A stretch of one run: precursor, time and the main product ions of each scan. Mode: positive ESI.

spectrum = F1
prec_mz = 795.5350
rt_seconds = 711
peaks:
- 176.097,421
- 184.075,273
- 234.088,221
- 244.164,221
- 263.166,368
- 285.105,326
- 340.237,242
- 403.245,347
- 407.866,200
- 470.996,999
- 537.115,358
- 545.200,210
- 548.447,263
- 590.406,294
- 592.737,294
- 601.281,210
- 628.707,200
- 672.843,221
- 692.418,221
- 740.465,200
- 762.407,231
- 765.978,473
END

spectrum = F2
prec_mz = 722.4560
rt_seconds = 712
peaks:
- 116.056,215
- 161.105,215
- 191.133,279
- 199.129,333
- 333.992,215
- 351.223,720
- 369.028,226
- 389.127,580
- 395.227,258
- 401.197,236
- 499.361,612
- 505.347,226
- 540.263,387
- 570.419,322
- 590.426,247
- 604.241,376
- 620.417,559
- 637.453,247
- 664.406,226
- 674.422,999
- 682.372,312
- 688.921,215
END

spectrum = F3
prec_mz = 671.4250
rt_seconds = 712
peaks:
- 103.037,280
- 110.054,280
- 129.086,320
- 176.139,706
- 193.142,706
- 210.037,306
- 247.087,879
- 266.177,546
- 297.865,999
- 311.228,400
- 319.186,413
- 343.185,386
- 392.312,413
- 424.269,480
- 469.349,613
- 482.315,293
- 502.006,333
- 541.495,826
- 563.119,333
- 613.412,506
- 635.264,453
- 648.953,320
END

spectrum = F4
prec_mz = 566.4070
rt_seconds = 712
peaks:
- 167.085,303
- 227.118,454
- 239.229,409
- 252.136,363
- 272.115,454
- 293.177,954
- 313.215,379
- 337.149,363
- 371.238,333
- 427.348,439
- 435.804,333
- 443.819,379
- 461.305,348
- 467.302,363
- 467.413,379
- 477.147,470
- 480.315,363
- 544.624,318
- 548.241,333
- 552.328,424
- 556.947,424
- 566.410,999
END

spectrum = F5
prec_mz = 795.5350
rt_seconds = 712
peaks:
- 263.119,512
- 396.244,487
- 453.017,640
- 464.416,717
- 468.770,538
- 471.689,640
- 491.267,512
- 536.283,512
- 560.281,512
- 602.303,589
- 614.405,743
- 665.403,563
- 702.041,666
- 711.510,999
- 734.951,512
- 749.465,640
- 758.470,512
- 762.401,692
- 769.524,640
- 777.488,769
- 778.521,512
- 793.834,615
END

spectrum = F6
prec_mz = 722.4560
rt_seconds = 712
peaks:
- 183.067,999
- 266.174,347
- 272.805,178
- 366.073,162
- 449.811,463
- 467.256,255
- 475.384,239
- 498.296,170
- 499.350,257
- 509.315,178
- 523.029,185
- 663.021,471
- 664.457,201
- 666.982,208
- 668.408,170
- 677.065,216
- 680.383,278
- 682.396,232
- 693.446,178
- 693.966,255
- 701.481,216
- 722.446,932
END

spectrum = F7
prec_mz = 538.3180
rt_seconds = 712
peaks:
- 105.030,336
- 115.079,257
- 117.089,267
- 191.105,297
- 199.172,247
- 235.170,247
- 261.225,317
- 281.057,583
- 283.164,297
- 292.258,326
- 341.019,297
- 343.117,297
- 355.065,465
- 356.088,999
- 384.192,386
- 392.919,277
- 415.821,346
- 433.377,435
- 494.341,257
- 498.263,267
- 503.199,356
- 529.300,326
END

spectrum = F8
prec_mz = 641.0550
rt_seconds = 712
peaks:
- 97.064,78
- 115.089,194
- 135.084,78
- 188.776,128
- 208.933,70
- 215.139,105
- 226.926,70
- 275.066,97
- 283.170,70
- 283.264,999
- 284.264,214
- 284.276,340
- 285.132,89
- 346.165,82
- 447.233,89
- 462.492,140
- 485.249,82
- 485.321,74
- 544.378,97
- 557.195,128
- 584.365,109
- 630.422,82
END

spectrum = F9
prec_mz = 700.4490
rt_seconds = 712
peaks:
- 117.085,400
- 173.113,363
- 177.119,654
- 255.938,382
- 257.251,363
- 331.922,563
- 334.702,418
- 426.964,636
- 458.447,491
- 459.291,999
- 479.306,400
- 559.003,400
- 616.423,491
- 629.338,491
- 632.455,945
- 653.494,382
- 659.138,454
- 659.360,382
- 671.930,454
- 673.385,400
- 682.483,382
- 687.037,400
END

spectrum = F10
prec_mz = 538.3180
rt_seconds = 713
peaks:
- 87.045,587
- 95.081,381
- 219.171,539
- 221.160,349
- 222.077,381
- 247.061,508
- 282.058,650
- 284.084,365
- 285.154,349
- 289.218,444
- 293.139,476
- 326.970,397
- 327.964,428
- 357.085,816
- 417.019,333
- 420.196,444
- 479.274,999
- 481.260,365
- 493.273,412
- 498.328,444
- 509.845,349
- 521.448,333
END

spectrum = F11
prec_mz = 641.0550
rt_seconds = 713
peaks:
- 89.067,52
- 204.028,42
- 255.235,69
- 283.265,999
- 284.273,140
- 386.274,41
- 506.555,63
- 511.331,42
- 540.216,49
- 556.329,41
- 566.968,105
- 586.647,42
- 600.044,60
END

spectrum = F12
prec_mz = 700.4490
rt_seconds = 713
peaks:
- 91.057,836
- 101.100,511
- 133.087,673
- 140.070,464
- 150.029,604
- 233.171,488
- 261.136,557
- 316.283,511
- 318.837,999
- 403.006,557
- 423.315,557
- 443.192,743
- 506.267,604
- 544.288,813
- 559.490,976
- 621.348,604
- 633.438,464
- 634.000,557
- 657.444,720
- 657.914,557
- 660.142,534
- 678.924,488
END

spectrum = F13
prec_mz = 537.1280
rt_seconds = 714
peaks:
- 161.126,146
- 171.103,150
- 188.102,114
- 194.121,132
- 213.115,191
- 221.082,114
- 256.180,118
- 276.168,114
- 281.042,209
- 281.053,999
- 282.055,460
- 315.161,178
- 326.969,203
- 355.072,269
- 356.067,214
- 356.084,150
- 400.989,300
- 415.029,382
- 415.043,122
- 417.773,114
- 477.294,150
- 496.979,150
END

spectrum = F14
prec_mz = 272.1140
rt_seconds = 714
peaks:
- 79.057,282
- 120.063,246
- 135.114,174
- 137.961,145
- 146.151,159
- 148.085,145
- 154.968,145
- 189.164,159
- 194.996,239
- 227.148,224
- 229.102,417
- 230.137,310
- 231.067,217
- 231.098,159
- 231.140,304
- 241.199,340
- 243.121,289
- 244.117,347
- 257.116,312
- 257.128,999
- 257.143,441
- 258.123,441
END

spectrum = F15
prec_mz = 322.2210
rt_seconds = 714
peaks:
- 93.076,43
- 181.057,51
- 207.027,42
- 248.989,120
- 249.001,64
- 265.016,363
- 265.033,244
- 266.019,83
- 266.030,75
- 281.052,999
- 282.056,262
END

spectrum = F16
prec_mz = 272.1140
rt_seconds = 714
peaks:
- 55.042,307
- 97.102,230
- 119.081,256
- 144.958,243
- 146.955,230
- 147.121,320
- 149.080,230
- 187.151,384
- 203.063,423
- 224.151,230
- 228.146,269
- 230.139,295
- 231.092,282
- 231.142,243
- 243.116,269
- 244.109,230
- 257.124,980
- 258.132,999
- 258.187,295
END

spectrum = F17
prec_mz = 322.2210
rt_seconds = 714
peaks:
- 123.128,46
- 209.117,45
- 211.161,76
- 249.000,124
- 249.995,69
- 265.014,125
- 265.026,347
- 266.029,189
- 281.051,999
- 281.067,191
- 281.129,49
- 282.054,271
- 283.943,50
END

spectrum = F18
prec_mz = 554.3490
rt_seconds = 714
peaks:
- 207.027,46
- 207.038,48
- 223.064,338
- 223.074,87
- 224.059,63
- 266.998,154
- 281.053,210
- 355.070,999
- 356.068,188
- 356.082,102
- 357.072,44
- 371.096,128
- 372.095,65
END

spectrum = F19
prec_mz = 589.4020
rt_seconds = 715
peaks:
- 81.072,810
- 135.114,379
- 232.979,362
- 262.249,362
- 305.179,396
- 335.887,723
- 354.984,448
- 355.061,551
- 376.313,482
- 407.122,465
- 418.254,413
- 442.707,500
- 480.729,586
- 497.774,448
- 502.367,723
- 521.270,534
- 529.468,999
- 532.383,448
- 545.411,517
- 568.550,448
- 574.861,396
- 576.294,379
END

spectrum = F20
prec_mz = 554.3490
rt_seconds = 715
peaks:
- 207.034,76
- 223.062,277
- 223.076,54
- 224.060,70
- 224.072,53
- 266.994,96
- 267.014,91
- 267.997,49
- 281.051,304
- 282.062,85
- 355.071,999
- 356.059,116
- 356.073,346
- 357.067,72
- 357.087,59
- 371.104,202
- 372.097,65
END

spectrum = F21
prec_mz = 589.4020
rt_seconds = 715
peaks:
- 100.120,253
- 114.062,229
- 157.061,999
- 218.931,277
- 277.816,325
- 283.262,253
- 310.311,241
- 313.197,241
- 321.242,614
- 344.063,241
- 349.202,433
- 382.310,409
- 387.218,674
- 388.260,241
- 454.177,289
- 511.464,253
- 530.476,301
- 531.376,794
- 543.375,241
- 553.474,385
- 554.354,253
- 561.468,373
END

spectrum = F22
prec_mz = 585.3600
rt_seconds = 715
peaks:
- 133.083,168
- 143.113,205
- 177.162,271
- 224.036,234
- 231.092,168
- 285.132,392
- 301.102,187
- 301.128,168
- 314.992,187
- 319.276,168
- 328.126,187
- 339.978,364
- 365.183,196
- 378.214,168
- 381.127,187
- 420.458,243
- 518.420,224
- 524.414,999
- 540.292,168
- 544.209,177
- 545.357,224
- 568.413,177
END

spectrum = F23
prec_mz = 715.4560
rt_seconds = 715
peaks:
- 164.088,18
- 177.113,27
- 227.128,13
- 235.056,16
- 244.993,14
- 307.145,20
- 310.211,18
- 322.148,14
- 338.172,24
- 354.084,16
- 379.136,27
- 409.211,28
- 416.143,14
- 445.757,13
- 570.009,15
- 574.486,48
- 576.505,19
- 578.275,14
- 589.963,15
- 631.197,14
- 670.365,14
- 715.462,999
END

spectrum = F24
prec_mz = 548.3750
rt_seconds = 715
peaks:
- 190.158,442
- 203.139,557
- 250.129,423
- 266.249,711
- 268.302,884
- 281.052,615
- 284.126,711
- 326.960,538
- 329.206,557
- 330.195,403
- 333.066,461
- 335.205,615
- 343.050,538
- 363.234,519
- 367.065,461
- 381.147,403
- 395.800,461
- 472.291,480
- 473.320,461
- 490.393,423
- 499.481,500
- 513.289,999
END

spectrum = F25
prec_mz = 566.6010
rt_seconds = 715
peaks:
- 121.107,488
- 158.962,488
- 217.167,561
- 261.061,488
- 273.155,999
- 281.214,585
- 287.915,536
- 289.158,561
- 292.196,975
- 297.174,536
- 312.338,975
- 316.202,926
- 341.209,683
- 388.261,512
- 389.242,512
- 504.066,609
- 506.423,512
- 509.239,561
- 521.376,512
- 527.135,536
- 531.410,536
- 544.958,609
END

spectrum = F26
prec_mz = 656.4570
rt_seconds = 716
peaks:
- 73.024,400
- 113.023,440
- 117.098,320
- 125.097,373
- 133.084,320
- 174.128,493
- 175.139,333
- 191.126,413
- 192.103,653
- 202.089,426
- 233.182,533
- 276.030,306
- 319.168,320
- 339.136,479
- 371.046,386
- 492.431,360
- 493.459,320
- 523.645,346
- 530.046,453
- 558.421,453
- 598.392,413
- 656.449,999
END

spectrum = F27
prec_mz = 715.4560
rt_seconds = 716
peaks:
- 127.108,710
- 137.105,762
- 157.103,552
- 162.114,526
- 175.136,579
- 209.134,868
- 273.189,605
- 387.339,657
- 393.879,631
- 431.278,657
- 436.989,579
- 451.323,815
- 477.277,789
- 483.302,631
- 502.279,552
- 519.476,657
- 525.322,579
- 555.839,736
- 563.429,999
- 567.691,605
- 627.074,631
- 645.282,552
END

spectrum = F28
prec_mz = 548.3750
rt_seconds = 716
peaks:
- 97.107,868
- 110.065,999
- 149.139,673
- 195.096,434
- 198.897,521
- 203.150,500
- 212.239,456
- 227.213,738
- 239.118,434
- 250.128,434
- 250.146,717
- 280.292,478
- 322.338,500
- 400.190,804
- 420.278,434
- 462.896,434
- 495.362,434
- 503.218,456
- 503.293,434
- 503.319,543
- 509.295,500
- 512.399,608
END

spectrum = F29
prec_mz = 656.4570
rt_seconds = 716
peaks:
- 101.065,203
- 115.076,483
- 124.087,195
- 149.059,610
- 173.116,523
- 174.120,398
- 249.147,220
- 280.878,330
- 286.158,517
- 323.017,203
- 374.156,262
- 399.889,423
- 417.217,271
- 474.143,279
- 495.538,195
- 552.014,237
- 559.424,254
- 563.519,254
- 583.406,999
- 609.315,254
- 621.528,415
- 625.858,195
END

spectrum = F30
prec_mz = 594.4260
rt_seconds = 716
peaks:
- 82.063,417
- 95.087,304
- 181.008,999
- 224.977,265
- 231.058,240
- 325.278,278
- 363.143,265
- 371.304,265
- 376.249,316
- 424.942,265
- 459.158,341
- 466.339,304
- 505.375,278
- 527.176,291
- 545.381,367
- 551.421,291
- 551.441,759
- 553.178,417
- 554.340,278
- 567.497,594
- 571.835,329
- 579.325,265
END

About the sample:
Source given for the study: cover crops
Preparation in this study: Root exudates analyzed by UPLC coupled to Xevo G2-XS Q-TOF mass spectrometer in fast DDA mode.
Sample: material: root exudate
Title: CoverCrop RootExudates LCMS/MS DDA
